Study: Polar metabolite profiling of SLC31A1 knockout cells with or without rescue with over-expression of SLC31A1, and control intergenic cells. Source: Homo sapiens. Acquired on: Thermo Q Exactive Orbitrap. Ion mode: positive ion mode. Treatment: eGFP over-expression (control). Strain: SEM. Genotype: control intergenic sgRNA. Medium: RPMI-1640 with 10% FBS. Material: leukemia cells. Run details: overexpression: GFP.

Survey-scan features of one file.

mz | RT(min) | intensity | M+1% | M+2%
181.090 | 4.08 | 1.6e5 | - | -
74.096 | 4.11 | 1.8e6 | - | -
257.077 | 4.11 | 7.6e5 | - | -
469.201 | 4.11 | 4.4e5 | - | -
183.076 | 4.11 | 3.2e5 | - | -
130.097 | 4.11 | 2.5e5 | - | -
116.082 | 4.11 | 1.9e5 | - | -
218.124 | 4.11 | 1.6e5 | - | -
124.112 | 4.11 | 1.5e5 | - | -
113.034 | 4.16 | 3.9e5 | - | -
137.046 | 4.16 | 1.7e5 | - | -
95.024 | 4.16 | 1.6e5 | - | -
180.086 | 4.19 | 2.0e6 | - | -
112.050 | 4.19 | 1.1e6 | - | -
238.180 | 4.19 | 6.7e5 | - | -
249.130 | 4.19 | 6.4e5 | - | -
259.115 | 4.19 | 4.9e5 | - | -
446.010 | 4.19 | 3.9e5 | - | -
184.097 | 4.19 | 2.1e5 | - | -
339.345 | 4.19 | 1.6e5 | - | -
481.048 | 4.21 | 2.0e6 | - | -
221.121 | 4.21 | 1.4e6 | - | -
180.077 | 4.21 | 8.9e5 | - | -
74.060 | 4.21 | 7.0e5 | - | -
147.087 | 4.21 | 6.1e5 | - | -
222.079 | 4.21 | 5.9e5 | - | -
228.093 | 4.21 | 5.6e5 | - | -
174.076 | 4.21 | 4.6e5 | - | -
138.055 | 4.21 | 3.8e5 | - | -
188.078 | 4.21 | 3.7e5 | - | -
161.055 | 4.21 | 3.2e5 | - | -
75.055 | 4.21 | 3.0e5 | - | -
841.950 | 4.21 | 3.0e5 | - | -
326.152 | 4.21 | 1.8e5 | - | -
100.052 | 4.21 | 1.6e5 | - | -
143.027 | 4.24 | 8.2e5 | - | -
161.038 | 4.24 | 7.2e5 | - | -
158.064 | 4.24 | 4.2e5 | - | -
159.087 | 4.24 | 2.3e5 | - | -
335.106 | 4.27 | 2.6e6 | 17 | -
255.043 | 4.27 | 2.6e6 | - | -
101.071 | 4.27 | 2.4e6 | - | -
140.082 | 4.27 | 2.1e6 | - | -
110.071 | 4.27 | 2.0e6 | - | -
151.098 | 4.27 | 1.9e6 | - | -
111.092 | 4.27 | 1.9e6 | - | -
136.087 | 4.27 | 1.9e6 | - | -
225.069 | 4.27 | 1.6e6 | - | -
154.097 | 4.27 | 1.6e6 | - | -
163.098 | 4.27 | 1.5e6 | - | -
232.154 | 4.27 | 1.4e6 | - | -
168.011 | 4.27 | 1.4e6 | - | -
179.093 | 4.27 | 1.3e6 | - | -
155.092 | 4.27 | 1.2e6 | - | -
149.082 | 4.27 | 1.1e6 | - | -
123.066 | 4.27 | 1.1e6 | - | -
166.097 | 4.27 | 1.1e6 | - | -
202.107 | 4.27 | 1.1e6 | - | -
139.098 | 4.27 | 1.0e6 | - | -
319.020 | 4.27 | 1.0e6 | - | -
193.108 | 4.27 | 9.7e5 | - | -
85.076 | 4.27 | 9.5e5 | - | -
175.098 | 4.27 | 9.4e5 | - | -
181.108 | 4.27 | 9.0e5 | - | -
126.102 | 4.27 | 9.0e5 | - | -
127.086 | 4.27 | 8.9e5 | - | -
138.102 | 4.27 | 8.5e5 | - | -
150.102 | 4.27 | 8.5e5 | - | -
165.113 | 4.27 | 8.5e5 | - | -
393.286 | 4.27 | 8.2e5 | - | -
102.066 | 4.27 | 8.1e5 | - | -
126.066 | 4.27 | 8.1e5 | - | -
156.077 | 4.27 | 7.7e5 | - | -
158.117 | 4.27 | 7.7e5 | - | -
148.087 | 4.27 | 7.5e5 | - | -
178.109 | 4.27 | 7.0e5 | - | -
170.092 | 4.27 | 7.0e5 | - | -
168.113 | 4.27 | 6.9e5 | - | -
165.077 | 4.27 | 6.6e5 | - | -
177.113 | 4.27 | 6.6e5 | - | -
128.082 | 4.27 | 6.5e5 | - | -
167.093 | 4.27 | 6.4e5 | - | -
87.092 | 4.27 | 6.2e5 | - | -
205.108 | 4.27 | 6.0e5 | - | -
164.082 | 4.27 | 5.9e5 | - | -
206.103 | 4.27 | 5.5e5 | - | -
127.039 | 4.27 | 5.1e5 | - | -
230.066 | 4.27 | 4.8e5 | - | -
369.003 | 4.27 | 4.7e5 | - | -
131.081 | 4.27 | 4.7e5 | - | -
117.066 | 4.27 | 4.3e5 | - | -
86.096 | 4.27 | 4.0e5 | - | -
153.113 | 4.27 | 4.0e5 | - | -
109.076 | 4.27 | 3.9e5 | - | -
184.108 | 4.27 | 3.9e5 | - | -
145.097 | 4.27 | 3.9e5 | - | -
153.077 | 4.27 | 3.8e5 | - | -
195.124 | 4.27 | 3.7e5 | - | -
351.010 | 4.27 | 3.6e5 | - | -
124.050 | 4.27 | 3.6e5 | - | -
